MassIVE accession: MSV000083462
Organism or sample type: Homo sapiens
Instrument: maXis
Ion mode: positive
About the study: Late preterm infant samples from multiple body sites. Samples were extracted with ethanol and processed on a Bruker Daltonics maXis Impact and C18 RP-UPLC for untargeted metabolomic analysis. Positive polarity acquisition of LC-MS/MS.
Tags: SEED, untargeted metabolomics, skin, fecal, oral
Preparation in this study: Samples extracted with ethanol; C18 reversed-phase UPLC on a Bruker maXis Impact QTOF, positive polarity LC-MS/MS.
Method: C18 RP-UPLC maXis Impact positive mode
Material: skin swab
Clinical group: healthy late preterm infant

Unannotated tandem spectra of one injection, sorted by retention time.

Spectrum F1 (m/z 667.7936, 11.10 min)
strong (>30%): 667.792
weak (<5%): 447.296 409.274 496.334 380.250 621.422 389.254 438.292 467.814 563.390 117.092 467.311 583.393 505.338 664.472 174.073 554.880 525.356 496.837 564.390 331.209 438.786

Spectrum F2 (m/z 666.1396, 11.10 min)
strong (>30%): 447.294 438.293 389.257 621.421 563.379 467.815 496.330 505.341 380.245 371.242 117.094 409.275 663.467 554.380 186.125 261.136 467.302 175.069 365.145 525.364 438.786 409.768

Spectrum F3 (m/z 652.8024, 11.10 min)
strong (>30%): 337.106
medium (5-30%): 117.090 108.087 175.133 338.113 115.074 505.342 447.291 563.373 137.108 99.081 649.449 233.178 389.253 166.132 621.417 157.129 313.207
weak (<5%): 649.103 157.101 186.126

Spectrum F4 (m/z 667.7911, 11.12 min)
strong (>30%): 667.791
weak (<5%): 447.297 621.417 467.315 496.334 438.295 389.254 563.383 409.274 505.335 438.793 409.771 117.091 174.073 380.246 371.242 175.134 351.224 157.102 525.356 365.145 622.428

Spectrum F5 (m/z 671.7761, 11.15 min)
strong (>30%): 668.126 668.460 668.791
medium (5-30%): 667.789 669.127 621.420
weak (<5%): 669.457 174.074

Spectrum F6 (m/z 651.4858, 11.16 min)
strong (>30%): 337.106
medium (5-30%): 108.088 648.443 338.111 117.093 447.297 389.253 505.344 175.133 563.381 137.107 233.176 648.112 621.417 166.128 115.075 649.111 648.771 186.125 390.246 157.124 99.083

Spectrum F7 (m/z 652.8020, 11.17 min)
strong (>30%): 337.107 117.091 108.086
medium (5-30%): 447.297 175.134 338.112 137.107 87.046 115.076 233.176 389.254 157.121 505.344 621.419 563.381 390.259 99.083 506.335 177.122 291.212 371.240 545.374

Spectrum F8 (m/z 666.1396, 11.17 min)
strong (>30%): 505.338 467.312 447.294 563.378 380.246 438.289 496.336 409.266 389.252 621.422 351.228 175.133 232.116 554.375 186.124 448.297 313.200 467.813
medium (5-30%): 525.352 117.091 174.071 175.074

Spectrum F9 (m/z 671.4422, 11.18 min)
strong (>30%): 668.125 667.791 668.460
medium (5-30%): 668.793 669.131 667.455

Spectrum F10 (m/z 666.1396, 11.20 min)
strong (>30%): 447.296 563.382 409.271 505.337 467.310 621.420 525.350 389.254 438.290 380.249 496.334 438.786 448.299 175.134 496.834 331.209 622.426 117.090 313.202 174.073 232.115
medium (5-30%): 261.134

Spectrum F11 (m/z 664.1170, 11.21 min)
strong (>30%): 409.269 438.291 447.294 380.249 467.814 438.789 389.255 467.308 505.338 621.420 496.330 563.376 409.770 380.749 496.834 525.858 525.356 117.092 351.228 554.372 313.206 371.243

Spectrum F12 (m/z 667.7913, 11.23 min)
strong (>30%): 667.792
weak (<5%): 447.295 409.269 438.290 389.251 380.250 621.425 563.380 496.334 467.311 505.337 313.197 438.792 525.358 117.093 371.244 175.134 467.809 342.223 496.833 409.773 174.075

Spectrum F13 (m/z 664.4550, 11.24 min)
strong (>30%): 438.286 621.422 409.269 447.293 467.312 389.255 496.332 380.248 505.341 117.092 351.231 467.814 409.772 563.381 438.795 371.247 525.857 468.314 175.133 525.352 186.125 496.832

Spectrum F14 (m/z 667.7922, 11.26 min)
strong (>30%): 667.792
weak (<5%): 467.312 447.295 621.422 409.267 389.254 563.379 505.334 496.331 409.771 438.289 380.248 525.355 496.834 117.091 313.201 467.814 175.132 448.299 622.421 186.125 351.224

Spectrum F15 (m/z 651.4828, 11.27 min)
strong (>30%): 337.106
medium (5-30%): 137.107 338.107 108.088 115.075 117.091 175.134 157.122 195.150 87.047 563.383 233.173 99.081 447.299 389.259 505.336 621.416 291.220 331.210 339.113 429.287 371.242

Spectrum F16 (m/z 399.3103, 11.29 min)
strong (>30%): 399.311
medium (5-30%): 352.684 353.181 115.965 105.037 324.654
weak (<5%): 133.976 147.118

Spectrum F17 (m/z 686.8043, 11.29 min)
strong (>30%): 686.803
medium (5-30%): 337.109 679.458 447.296 351.228
weak (<5%): 389.259 525.352 175.070 371.243 380.251 561.363 612.421

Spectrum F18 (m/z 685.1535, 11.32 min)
strong (>30%): 505.338 467.310 438.290 409.263 447.292 525.359 679.466 233.176 389.255 337.105 495.323 371.237 563.380 496.838 438.777

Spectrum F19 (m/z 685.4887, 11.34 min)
strong (>30%): 438.289 380.247 525.356 496.333 117.091 447.297 409.270 621.418 505.344 467.309 679.461 232.115 313.202 351.227 496.839 680.466 389.255 554.373 233.175 175.135 337.104
medium (5-30%): 186.124

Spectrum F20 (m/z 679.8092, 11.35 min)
strong (>30%): 365.137 337.108
medium (5-30%): 366.142 677.461 438.289 338.104 467.312 380.249 389.254 505.336 525.352 677.794 496.335 677.424 351.231 677.118 447.299 409.264 367.140 371.242 466.298 676.791

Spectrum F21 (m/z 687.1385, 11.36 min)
strong (>30%): 687.139
weak (<5%): 438.289 496.333 679.460 563.380 447.292 621.424 505.337 467.314 389.251 380.244 525.353 554.386 174.072 409.268 467.817 554.876 496.829 448.293 371.243 438.792 337.109

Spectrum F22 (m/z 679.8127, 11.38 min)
strong (>30%): 365.139 337.109
medium (5-30%): 366.140 438.293 467.310 389.253 447.295 380.251 409.273 677.443 351.229 438.787 117.092 505.339 409.771 677.128 338.110 563.378 496.330 525.352 467.809 676.788

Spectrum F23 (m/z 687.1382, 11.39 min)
strong (>30%): 687.138
weak (<5%): 447.296 505.337 563.382 679.465 389.251 438.295 621.421 467.308 438.792 525.354 380.249 496.334 467.816 409.269 157.105 313.199 680.465 351.227 117.091 186.122 380.748

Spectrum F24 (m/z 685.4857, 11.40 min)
strong (>30%): 467.314 389.255 679.473 505.335 563.378 438.292 496.333 409.268 447.296 621.422 409.772 380.247 351.225 525.353 117.092 313.199 554.376 496.831 680.464 408.260 467.808 564.379

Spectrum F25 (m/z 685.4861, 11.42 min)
strong (>30%): 409.270 447.296 467.312 621.419 409.771 505.333 496.327 467.814 438.289 679.458 380.248 389.254 563.380 117.091 525.353 496.838 351.229 438.793 680.466 313.199 506.336
medium (5-30%): 337.110

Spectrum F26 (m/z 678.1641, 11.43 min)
strong (>30%): 365.137 337.107
medium (5-30%): 438.290 409.270 467.309 380.249 366.141 447.294 496.333 351.229 467.812 505.333 409.769 563.380 438.792 371.241 496.836 525.355 313.200 389.250 117.093 621.416

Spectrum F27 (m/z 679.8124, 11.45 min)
strong (>30%): 365.139 337.105 438.292 409.269
medium (5-30%): 389.254 447.294 380.247 496.333 467.816 467.311 366.140 525.352 505.338 563.379 438.791 175.134 496.833 117.091 157.103 621.423 338.110 409.771

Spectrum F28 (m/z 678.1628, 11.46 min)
strong (>30%): 365.139 337.105 409.268
medium (5-30%): 467.310 438.292 389.252 366.142 447.293 380.251 467.814 496.335 438.791 525.354 157.104 487.330 563.378 505.338 117.092 380.752 496.836 371.240 525.859

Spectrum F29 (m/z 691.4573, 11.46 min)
strong (>30%): 687.807 688.142
medium (5-30%): 688.474 687.473 688.808 691.453 687.141 679.460
weak (<5%): 365.152 249.065 447.295

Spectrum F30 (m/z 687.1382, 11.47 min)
strong (>30%): 687.139
weak (<5%): 438.290 447.294 496.332 679.464 389.253 409.269 467.309 505.333 621.426 525.351 563.380 186.124 380.246 496.833 351.227 467.814 117.092 680.469 409.769 438.790 525.858

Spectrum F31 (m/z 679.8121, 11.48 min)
strong (>30%): 365.138 337.106 438.290 409.271
medium (5-30%): 467.312 447.297 438.792 366.139 496.328 525.355 380.246 389.251 505.338 117.091 467.815 351.222 175.134 380.750 313.198 409.769 563.382 496.835

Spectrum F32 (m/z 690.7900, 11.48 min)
strong (>30%): 687.473 687.138 687.807
medium (5-30%): 688.139 686.807 688.478

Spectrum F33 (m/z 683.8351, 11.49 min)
strong (>30%): 438.289 467.309 447.295 409.269 621.421 679.464 505.338 496.333 438.791 563.380 380.243 525.354 467.815 389.253 366.140 117.092 409.770
medium (5-30%): 496.844 525.853 554.373 313.200 497.338

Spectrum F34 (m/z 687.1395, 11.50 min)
strong (>30%): 687.139
weak (<5%): 438.291 409.268 467.310 447.297 679.466 496.333 389.256 380.247 621.423 563.381 505.337 351.228 525.351 554.377 409.770 186.123 525.852 117.091 438.790 380.747 467.813

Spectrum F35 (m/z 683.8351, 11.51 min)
strong (>30%): 438.290 447.294 467.313 409.268 505.341 621.421 563.377 496.331 679.458 380.247 438.791 389.253 525.351 467.810 409.769 117.090 351.227 496.835 366.143 680.468 186.124 371.242

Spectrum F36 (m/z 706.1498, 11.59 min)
strong (>30%): 706.148 365.138
medium (5-30%): 366.140 380.246 447.290 496.331 215.148
weak (<5%): 621.412 563.375 438.291 437.284

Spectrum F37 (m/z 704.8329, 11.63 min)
strong (>30%): 365.137
medium (5-30%): 366.138 389.256 409.268 467.307 679.467 447.295 525.859 438.286 496.335 351.228 525.351 621.426 186.124 554.380 175.134
weak (<5%): 505.324 680.458 99.081 467.806 496.835 215.150

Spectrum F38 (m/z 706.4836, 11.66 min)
strong (>30%): 706.485
medium (5-30%): 365.136 366.139
weak (<5%): 467.310 438.290 447.296 389.250 525.351 467.807 563.382 679.460 621.424 554.378 505.333 525.850 496.324 496.834 117.091 380.249 186.125 313.194 437.294

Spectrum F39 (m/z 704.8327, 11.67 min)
strong (>30%): 365.138
medium (5-30%): 409.266 366.139 447.288 621.420 438.286 679.465 467.312 505.334 496.325 389.255 313.198 583.392 496.835 554.375 371.240 351.230 525.351 380.245 117.092 525.854 563.374

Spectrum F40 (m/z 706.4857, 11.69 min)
strong (>30%): 706.484
medium (5-30%): 365.137
weak (<5%): 409.270 389.254 505.339 467.308 366.144 447.298 438.287 496.327 438.792 175.134 117.092 525.353 313.199 409.768 380.246 554.879 380.750 331.210 563.387 467.812

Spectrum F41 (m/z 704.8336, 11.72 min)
strong (>30%): 365.138 467.310 438.287 496.330 679.463 447.293
medium (5-30%): 525.349 409.269 389.252 467.810 505.333 563.376 175.133 366.141 496.834 554.378 351.225 117.091 380.252 409.765 313.205 157.105

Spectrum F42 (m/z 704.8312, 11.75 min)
strong (>30%): 365.137 447.294 467.311 679.464 409.265 438.290 496.334 380.247
medium (5-30%): 389.254 505.336 525.355 621.424 117.091 563.375 351.226 175.135 409.770 554.375 496.834 438.788 380.744 525.855

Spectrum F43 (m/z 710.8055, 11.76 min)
strong (>30%): 707.153 707.489
medium (5-30%): 365.140 706.817 707.825 366.140 708.155
weak (<5%): 706.480 679.459 706.151

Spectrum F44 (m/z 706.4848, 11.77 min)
strong (>30%): 706.484
medium (5-30%): 365.138
weak (<5%): 438.288 467.309 409.265 380.247 679.465 496.330 505.335 447.294 563.376 438.789 467.813 554.372 389.253 409.769 313.200 525.351 621.423 117.091 583.392 186.125

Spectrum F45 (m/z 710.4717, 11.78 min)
strong (>30%): 706.819 707.153 707.490
medium (5-30%): 365.137 707.822 706.483 366.139

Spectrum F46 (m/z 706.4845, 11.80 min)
strong (>30%): 706.484
medium (5-30%): 365.136
weak (<5%): 467.311 496.333 447.296 409.267 438.288 679.462 505.335 389.254 525.359 380.250 496.833 554.376 621.423 563.380 438.795 313.199 467.811 409.771 175.133 351.230

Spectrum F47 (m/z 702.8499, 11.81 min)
strong (>30%): 438.286 409.267 467.309 525.349 365.137 447.294 496.332 380.248 621.420 496.832 467.813 389.254 505.336 438.796 563.379 409.771 554.371 679.459 186.125 583.398
medium (5-30%): 380.752 117.092

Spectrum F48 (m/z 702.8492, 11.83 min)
strong (>30%): 467.310 409.269 438.290 380.246 679.462 496.330 447.294 438.790 525.355 389.253 409.769 467.810 505.334 365.135 621.420 496.831 351.227 563.381 371.239 554.370 380.749 680.461

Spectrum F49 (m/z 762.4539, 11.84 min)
strong (>30%): 706.484 706.150 706.823
medium (5-30%): 707.151 707.480 706.380 706.891

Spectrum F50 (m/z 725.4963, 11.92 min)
strong (>30%): 725.497
medium (5-30%): 706.145 706.837 706.496 409.269 505.331 380.253 467.811 496.331 290.154 371.242 706.457

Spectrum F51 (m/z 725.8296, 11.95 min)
strong (>30%): 725.830
medium (5-30%): 496.334 438.287 175.131
weak (<5%): 706.488 467.316 409.266 554.381 563.378 380.249 447.296 313.202 724.239

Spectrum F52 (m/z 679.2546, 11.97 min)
strong (>30%): 365.137 337.106
medium (5-30%): 366.141 338.105 677.406

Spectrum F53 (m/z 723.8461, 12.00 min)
strong (>30%): 525.348 389.247 438.291 409.265 496.330 447.289 467.315 467.805 621.408 554.871

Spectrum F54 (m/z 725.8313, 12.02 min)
strong (>30%): 725.830
weak (<5%): 438.284 467.313 525.352 409.262 679.463 186.123 467.807 302.209 438.793 724.243 337.101 409.762 342.221 622.424 380.242 680.471

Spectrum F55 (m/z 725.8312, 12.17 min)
strong (>30%): 725.830
weak (<5%): 438.289 621.424 467.306 496.328 226.954 525.344 313.200 389.243 447.289 380.249 679.477 706.478 467.809 563.379 409.279 429.280 706.127 505.333 371.242 117.093 583.897

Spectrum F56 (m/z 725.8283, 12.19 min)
strong (>30%): 725.828
medium (5-30%): 226.954 320.863
weak (<5%): 252.878 158.965 317.902 409.265 388.840 496.338 336.927 466.318 306.894 467.315 505.341

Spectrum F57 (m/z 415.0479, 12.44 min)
strong (>30%): 149.059 105.033
medium (5-30%): 283.026 239.000 212.984 150.063 150.984 195.011 230.996 265.015
weak (<5%): 415.050

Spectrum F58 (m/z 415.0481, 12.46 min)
strong (>30%): 149.060 105.034
medium (5-30%): 283.026 239.000 212.984 150.064 195.010 150.984 265.015
weak (<5%): 230.994 284.031
